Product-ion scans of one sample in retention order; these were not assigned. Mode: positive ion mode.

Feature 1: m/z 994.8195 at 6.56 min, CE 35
strong (>30%): 138.8492 233.8657 319.2612 323.1626 407.0428 503.1588 641.7858 933.3638

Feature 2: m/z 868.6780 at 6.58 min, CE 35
strong (>30%): 97.9868 130.9564 142.1890 158.9555 237.1724 456.2904 511.1599 569.7830 858.4641

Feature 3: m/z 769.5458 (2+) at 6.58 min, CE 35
strong (>30%): 133.0855 173.4555 173.4656 177.1116
medium (5-30%): 221.1379 341.3387 355.6615 554.0046 769.5466 1499.8640

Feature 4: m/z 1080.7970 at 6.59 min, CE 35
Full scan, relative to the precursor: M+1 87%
strong (>30%): 117.0904 119.8856 133.0855 219.1462 315.7716 470.4409 628.9514 644.0492 695.0893 859.7513

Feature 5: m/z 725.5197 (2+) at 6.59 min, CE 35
strong (>30%): 133.0856 147.3605 173.4590 177.1117 543.4934 667.4858
medium (5-30%): 147.3510 178.1155 265.2715 727.0198

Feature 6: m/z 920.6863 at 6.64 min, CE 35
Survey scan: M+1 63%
strong (>30%): 132.9009 133.0857 283.7121 310.7899 655.6395 808.5911 901.1716
medium (5-30%): 95.0782 100.8529 113.8453

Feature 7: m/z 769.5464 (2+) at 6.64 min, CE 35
strong (>30%): 133.0855 173.4567 177.1118
medium (5-30%): 173.4662 175.0961 221.1379 341.3410 353.2167 769.5461 1301.9265

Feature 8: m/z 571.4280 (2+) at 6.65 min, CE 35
strong (>30%): 133.0855 147.3577 173.4622 177.1117 555.4360 573.3616
medium (5-30%): 134.0887 371.2261 373.2331 429.2641

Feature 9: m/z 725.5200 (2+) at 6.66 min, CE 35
strong (>30%): 133.0856 147.3617 173.4582 177.1118 667.4861
medium (5-30%): 147.3522 147.3720 221.1370 543.4926 718.0094

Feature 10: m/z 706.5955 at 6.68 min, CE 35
strong (>30%): 184.0743 185.0778
medium (5-30%): 86.0966 186.0776 310.0764 341.3060 391.2781 429.5181 475.4866 643.5290

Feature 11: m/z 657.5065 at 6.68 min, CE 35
strong (>30%): 657.5048
medium (5-30%): 89.0593 133.0856 319.2242
weak (<5%): 179.2209 355.6527 382.6842

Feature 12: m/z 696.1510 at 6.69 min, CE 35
strong (>30%): 89.0595 133.0858
medium (5-30%): 303.3745 346.9359 641.4554

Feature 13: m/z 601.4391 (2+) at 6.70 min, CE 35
strong (>30%): 133.0855 173.4635 177.1117
medium (5-30%): 134.0891 173.4544 221.1378 313.3090 417.2575 585.4386 1053.7694

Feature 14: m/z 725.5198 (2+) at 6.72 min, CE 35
strong (>30%): 133.0855 173.4622 177.1117 221.1378
medium (5-30%): 341.3418 385.3684 717.5063 725.5133 1048.6449 1213.8702

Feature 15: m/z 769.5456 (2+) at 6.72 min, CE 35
strong (>30%): 133.0855 173.4621 177.1117
medium (5-30%): 131.0698 199.1250 221.1377 265.1644 341.3414 385.3669 769.5446

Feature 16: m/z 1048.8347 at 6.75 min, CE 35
strong (>30%): 147.0402 171.9149 189.9453 193.0287 417.6529 478.1407 499.7483 503.4026 564.8574 996.5229

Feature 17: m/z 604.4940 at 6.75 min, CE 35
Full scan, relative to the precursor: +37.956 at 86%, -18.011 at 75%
strong (>30%): 105.0001 559.4370
medium (5-30%): 133.0137 213.2127 220.7543 258.8452 373.2417 501.6658 532.4634 554.0480

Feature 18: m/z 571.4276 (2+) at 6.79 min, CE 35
strong (>30%): 133.0855 147.3575 173.4619 177.1116 555.4363
medium (5-30%): 147.3475 147.3683 221.1370 371.2285 373.2341

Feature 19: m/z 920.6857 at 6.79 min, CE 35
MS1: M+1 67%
strong (>30%): 133.0856 164.8155 180.9242 252.7990 275.7854 353.2318 668.4997 710.0642 727.5728 791.5751

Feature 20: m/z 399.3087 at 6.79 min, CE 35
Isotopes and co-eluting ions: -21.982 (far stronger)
strong (>30%): 399.3083
medium (5-30%): 67.0163 69.9593 129.0545 135.9293 224.1201 242.7558 350.7849

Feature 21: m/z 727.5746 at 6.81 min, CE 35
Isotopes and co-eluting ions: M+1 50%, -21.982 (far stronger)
strong (>30%): 544.5099 668.5032 727.5771
medium (5-30%): 86.0967 146.9825 522.5276
weak (<5%): 89.0600 133.0862 504.5169 668.4017

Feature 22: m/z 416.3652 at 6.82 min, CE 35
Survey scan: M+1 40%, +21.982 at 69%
strong (>30%): 151.0751 416.3651
medium (5-30%): 150.0673 152.0832 191.1065
weak (<5%): 73.0285 122.0725 124.0883 164.0831 402.3224

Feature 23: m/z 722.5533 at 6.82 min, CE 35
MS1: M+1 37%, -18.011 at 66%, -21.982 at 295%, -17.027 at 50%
strong (>30%): 722.5529
weak (<5%): 90.9190 145.8406 156.1510 184.0736 373.7806 379.8833 397.1359 532.9341 631.4808

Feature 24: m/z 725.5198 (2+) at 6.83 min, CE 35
strong (>30%): 133.0855 147.3564 173.4557 173.4654 177.1118
medium (5-30%): 134.0889 147.3663 221.1385 230.1528 702.6494

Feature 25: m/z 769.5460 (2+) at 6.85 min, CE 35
strong (>30%): 133.0855 173.4623 177.1118 221.1381 769.5461
medium (5-30%): 199.1249 341.3412 761.5296 1212.8748 1301.9310

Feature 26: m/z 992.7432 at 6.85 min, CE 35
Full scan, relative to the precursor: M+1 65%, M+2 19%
strong (>30%): 133.0854 295.7495 356.0790 375.3730 508.3659 510.4926 766.0123 897.1838 907.5308
medium (5-30%): 263.7836

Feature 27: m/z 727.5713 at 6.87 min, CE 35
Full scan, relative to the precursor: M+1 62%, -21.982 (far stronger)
strong (>30%): 544.5101 668.5034 727.5773
medium (5-30%): 86.0968 89.0601 146.9825 522.5280
weak (<5%): 133.0863 177.1128 504.5151

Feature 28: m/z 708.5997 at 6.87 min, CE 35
strong (>30%): 184.0743 383.1438 439.2063 495.2694 551.3318 607.3951 663.4581
medium (5-30%): 185.0776 186.0787 327.0802

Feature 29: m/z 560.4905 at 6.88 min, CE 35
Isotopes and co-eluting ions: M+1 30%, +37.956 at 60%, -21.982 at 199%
strong (>30%): 560.4910
medium (5-30%): 129.0543
weak (<5%): 202.7676 229.8201

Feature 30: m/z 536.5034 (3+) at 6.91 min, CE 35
strong (>30%): 262.2525 518.4923
medium (5-30%): 250.2526 280.2632 299.0613 500.4823
weak (<5%): 173.4641 415.0367 503.1068 519.1381

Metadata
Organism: Homo sapiens
Instrument: Obitrap ID-X Tribrid
Sample: clinical group: deceased body donor; method: reversed-phase C18, positive ESI, lipidomics; decomposition stage: Fresh; material: tibial bone; time: 2-10 days (fresh, pre-placement)
Project: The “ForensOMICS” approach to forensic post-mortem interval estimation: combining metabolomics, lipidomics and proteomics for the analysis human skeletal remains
